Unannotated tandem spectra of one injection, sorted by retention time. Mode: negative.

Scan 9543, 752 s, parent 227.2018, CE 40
227.202		1.000
78.959		0.995
196.895		0.336
178.885		0.168
163.976		0.104
194.958		0.087
110.950		0.072
109.943		0.062
183.139		0.057
90.924		0.052
115.929		0.051
75.932		0.047
55.973		0.045

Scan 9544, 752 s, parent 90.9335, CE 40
74.991		1.000
90.934		0.263
59.967		0.073
75.962		0.021

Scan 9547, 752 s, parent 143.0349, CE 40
93.125		1.000

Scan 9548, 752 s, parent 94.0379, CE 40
94.038		1.000
76.970		0.193
66.035		0.049
53.939		0.034

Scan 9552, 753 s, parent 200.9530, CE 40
200.953		1.000
156.946		0.927
78.959		0.207
182.942		0.053
78.963		0.035
62.056		0.032
159.955		0.032

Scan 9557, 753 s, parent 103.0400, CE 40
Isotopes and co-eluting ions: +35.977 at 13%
96.766		1.000
92.434		0.947
69.006		0.900
55.208		0.868

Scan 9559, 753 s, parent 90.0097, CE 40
90.010		1.000
57.629		0.035
66.206		0.029

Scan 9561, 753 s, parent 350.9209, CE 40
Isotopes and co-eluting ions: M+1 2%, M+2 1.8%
174.957		1.000
156.946		0.747
78.959		0.171

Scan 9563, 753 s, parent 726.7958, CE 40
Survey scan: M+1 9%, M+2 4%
374.867		1.000
356.856		0.469
550.832		0.234
278.868		0.190
156.946		0.104
276.891		0.086
338.860		0.065
78.959		0.056
174.957		0.035
506.386		0.025
199.999		0.022
710.026		0.021
155.833		0.021
72.875		0.020

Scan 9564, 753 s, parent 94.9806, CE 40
77.970		1.000
63.465		0.048
64.210		0.042

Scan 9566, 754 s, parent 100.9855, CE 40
57.554		1.000
72.681		0.979
92.025		0.969
60.678		0.831
50.222		0.799

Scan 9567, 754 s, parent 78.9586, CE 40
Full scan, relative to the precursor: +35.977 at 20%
78.959		1.000
78.919		0.012

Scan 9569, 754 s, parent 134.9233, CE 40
124.695		1.000
72.402		0.808
75.292		0.802
120.908		0.770
52.682		0.709

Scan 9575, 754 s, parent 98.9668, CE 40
90.255		1.000
95.122		0.962
52.660		0.952
61.725		0.904
56.640		0.876

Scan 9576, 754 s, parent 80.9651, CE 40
80.965		1.000
78.959		0.495

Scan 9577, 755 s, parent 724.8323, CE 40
174.957		1.000
372.892		0.934
156.946		0.572
336.870		0.355
354.881		0.218
548.858		0.130
350.923		0.123
78.959		0.098
685.300		0.092
317.234		0.088
226.748		0.087
318.861		0.085
291.349		0.080
395.209		0.080
69.047		0.067

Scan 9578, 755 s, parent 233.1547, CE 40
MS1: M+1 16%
233.155		1.000
78.959		0.200
153.019		0.044
109.030		0.042
101.017		0.031

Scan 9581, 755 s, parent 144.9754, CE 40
81.020		1.000
54.362		0.955

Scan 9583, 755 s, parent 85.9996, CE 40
86.000		1.000
76.277		0.075
56.552		0.072
75.221		0.069
80.255		0.065
51.472		0.060

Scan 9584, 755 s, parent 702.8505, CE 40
174.957		1.000
156.946		0.629
350.920		0.557
198.111		0.088
230.757		0.086
55.016		0.086
312.940		0.084

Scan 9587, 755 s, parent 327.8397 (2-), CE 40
327.840		1.000
288.847		0.496
78.959		0.169
316.820		0.064
58.545		0.058
245.364		0.057
304.240		0.056
239.633		0.054
57.520		0.052

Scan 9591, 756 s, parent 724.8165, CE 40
174.957		1.000
372.892		0.991
156.946		0.703
336.871		0.459
354.881		0.263
228.125		0.187
304.242		0.175
548.858		0.149
258.882		0.137
78.959		0.111
276.893		0.107
304.275		0.099
595.835		0.090
609.623		0.080
55.925		0.078

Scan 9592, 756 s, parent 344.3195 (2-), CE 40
335.316		1.000
298.840		0.461
344.317		0.374
142.894		0.178
78.959		0.175
55.296		0.168
102.011		0.163
230.723		0.160
286.633		0.158
348.924		0.156
63.390		0.154
188.222		0.143
72.982		0.137

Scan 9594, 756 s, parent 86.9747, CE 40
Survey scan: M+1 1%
78.959		1.000

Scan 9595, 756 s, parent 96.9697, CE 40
78.959		1.000
78.967		0.286
96.969		0.161
76.970		0.030

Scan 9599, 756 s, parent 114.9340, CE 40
114.934		1.000
97.931		0.325
55.955		0.026

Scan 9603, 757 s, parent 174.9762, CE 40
156.946		1.000
78.959		0.439

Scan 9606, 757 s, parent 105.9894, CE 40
59.996		1.000
78.959		0.145
105.989		0.112

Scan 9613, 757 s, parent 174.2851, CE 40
156.946		1.000
78.959		0.415

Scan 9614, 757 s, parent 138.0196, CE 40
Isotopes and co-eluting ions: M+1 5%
53.383		1.000
67.061		0.996
53.895		0.950

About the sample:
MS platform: Thermo Q Exactive HF-X Orbitrap
Method: negative ion data-dependent MS/MS
Run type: pooled QC
Sample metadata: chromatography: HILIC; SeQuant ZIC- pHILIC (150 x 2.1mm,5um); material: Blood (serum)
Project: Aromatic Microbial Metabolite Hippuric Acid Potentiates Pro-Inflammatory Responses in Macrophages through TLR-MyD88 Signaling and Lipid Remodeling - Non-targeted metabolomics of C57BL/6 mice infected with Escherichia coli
